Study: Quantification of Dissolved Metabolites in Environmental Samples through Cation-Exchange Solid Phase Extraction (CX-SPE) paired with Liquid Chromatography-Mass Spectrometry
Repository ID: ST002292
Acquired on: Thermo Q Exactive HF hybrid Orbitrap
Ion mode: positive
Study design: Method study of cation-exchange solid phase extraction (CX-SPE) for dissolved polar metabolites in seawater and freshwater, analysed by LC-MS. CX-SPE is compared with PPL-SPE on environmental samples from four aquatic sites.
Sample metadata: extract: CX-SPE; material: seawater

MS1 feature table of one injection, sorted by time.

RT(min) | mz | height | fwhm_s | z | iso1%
13.70 | 334.944 | 1.6e4 | 57 | - | -
13.70 | 536.165 | 1.4e4 | 77 | - | -
13.74 | 260.981 | 1.4e4 | 6 | - | -
13.75 | 178.986 | 3.4e4 | 174 | - | -
13.75 | 139.075 | 1.3e4 | 21 | - | -
13.77 | 239.149 | 1.5e4 | 57 | - | -
13.82 | 129.957 | 3.4e4 | 91 | - | -
13.82 | 322.910 | 2.8e4 | 114 | - | -
13.82 | 246.965 | 2.0e4 | 16 | - | -
13.82 | 305.048 | 1.8e4 | 18 | - | -
13.82 | 160.901 | 1.4e4 | 55 | - | -
13.83 | 164.971 | 1.7e4 | 149 | - | -
13.85 | 316.014 | 1.3e4 | 42 | - | -
13.85 | 274.936 | 1.3e4 | 14 | - | -
13.87 | 222.950 | 1.7e4 | 97 | - | -
13.87 | 108.081 | 1.4e4 | 100 | - | -
13.87 | 369.101 | 1.3e4 | 6 | - | -
13.90 | 268.947 | 1.6e4 | 13 | - | -
13.91 | 202.934 | 3.4e4 | 86 | - | -
13.91 | 202.922 | 3.1e4 | 87 | - | -
13.91 | 184.920 | 2.9e4 | 95 | - | -
13.91 | 344.892 | 1.4e4 | 27 | - | -
13.91 | 424.864 | 1.4e4 | 48 | - | -
13.93 | 105.045 | 5.5e4 | 19 | - | -
13.93 | 208.939 | 1.6e4 | 56 | - | -
13.95 | 268.893 | 1.7e4 | 80 | - | -
13.95 | 96.958 | 1.7e4 | 65 | - | -
13.96 | 164.930 | 2.5e4 | 85 | - | -
13.98 | 130.958 | 2.1e4 | 114 | - | -
13.98 | 86.097 | 1.4e4 | 22 | - | -
14.01 | 140.107 | 1.3e4 | 22 | - | -
14.06 | 144.081 | 1.5e4 | 15 | - | -
14.06 | 467.988 | 1.3e4 | 13 | - | -
14.11 | 276.962 | 1.8e4 | 39 | - | -
14.13 | 194.988 | 1.7e4 | 30 | - | -
14.13 | 344.892 | 1.3e4 | 14 | - | -
14.14 | 318.300 | 1.3e4 | 5 | - | -
14.14 | 216.970 | 1.3e4 | 8 | - | -
14.16 | 126.970 | 3.5e4 | 45 | - | -
14.16 | 153.102 | 1.4e4 | 19 | - | -
14.21 | 140.986 | 8.8e4 | 62 | - | -
14.21 | 250.025 | 3.0e4 | 33 | - | -
14.21 | 146.926 | 2.4e4 | 79 | - | -
14.22 | 254.980 | 2.0e4 | 59 | - | -
14.22 | 298.944 | 1.7e4 | 17 | - | -
14.22 | 355.934 | 1.4e4 | 17 | - | -
14.22 | 158.081 | 1.3e4 | 6 | - | -
14.22 | 127.050 | 1.3e4 | 7 | - | -
14.24 | 148.097 | 1.4e4 | 71 | - | -
14.24 | 275.278 | 1.3e4 | 59 | - | -
14.26 | 232.998 | 1.7e4 | 30 | - | -
14.26 | 142.948 | 1.5e4 | 90 | - | -
14.26 | 134.071 | 1.3e4 | 36 | - | -
14.29 | 480.035 | 1.9e4 | 14 | - | -
14.29 | 306.920 | 1.4e4 | 14 | - | -
14.31 | 470.940 | 6.9e4 | 10 | - | -
14.32 | 284.920 | 2.6e4 | 14 | - | -
14.32 | 414.930 | 1.5e4 | 13 | - | -
14.34 | 366.914 | 6.2e4 | 18 | - | -
14.34 | 458.053 | 5.7e4 | 15 | 1 | 18
14.34 | 262.939 | 3.4e4 | 15 | - | -
14.34 | 364.935 | 2.5e4 | 14 | - | -
14.34 | 520.893 | 1.5e4 | 11 | - | -
14.34 | 492.923 | 1.5e4 | 7 | - | -
14.34 | 352.929 | 1.5e4 | 13 | - | -
14.34 | 324.913 | 1.4e4 | 14 | - | -
14.34 | 139.075 | 1.4e4 | 29 | - | -
14.35 | 286.957 | 3.5e4 | 17 | - | -
14.37 | 374.911 | 4.3e4 | 14 | - | -
14.37 | 309.973 | 3.4e4 | 13 | - | -
14.37 | 326.905 | 2.4e4 | 14 | - | -
14.37 | 414.903 | 1.7e4 | 17 | - | -
14.37 | 86.072 | 1.4e4 | 61 | - | -
14.37 | 448.958 | 1.4e4 | 9 | - | -
14.39 | 304.923 | 3.5e4 | 16 | - | -
14.39 | 167.997 | 1.4e4 | 34 | - | -
14.40 | 388.896 | 3.6e4 | 17 | - | -
14.40 | 397.974 | 1.3e4 | 5 | - | -
14.44 | 402.883 | 1.6e4 | 21 | - | -
14.45 | 445.165 | 1.4e4 | 23 | - | -
14.47 | 358.942 | 1.6e4 | 10 | - | -
14.47 | 244.933 | 1.5e4 | 50 | - | -
14.50 | 380.924 | 1.8e4 | 11 | - | -
14.50 | 195.088 | 1.3e4 | 26 | - | -
14.52 | 112.062 | 4.8e4 | 20 | - | -
14.52 | 97.051 | 1.7e4 | 20 | - | -
14.52 | 144.081 | 1.5e4 | 20 | - | -
14.52 | 368.877 | 1.4e4 | 12 | - | -
14.52 | 70.041 | 1.4e4 | 9 | - | -
14.57 | 302.905 | 3.0e4 | 13 | - | -
14.58 | 196.941 | 8.5e4 | 16 | - | -
14.58 | 151.050 | 1.5e4 | 42 | - | -
14.58 | 134.096 | 1.4e4 | 23 | - | -
14.58 | 98.097 | 1.4e4 | 38 | - | -
14.60 | 134.967 | 8.2e4 | 15 | - | -
14.60 | 262.913 | 4.4e4 | 15 | - | -
14.60 | 92.071 | 3.4e4 | 365 | - | -
14.60 | 172.922 | 2.2e4 | 14 | - | -
14.60 | 290.908 | 2.1e4 | 11 | - | -
14.62 | 268.926 | 2.4e4 | 9 | - | -
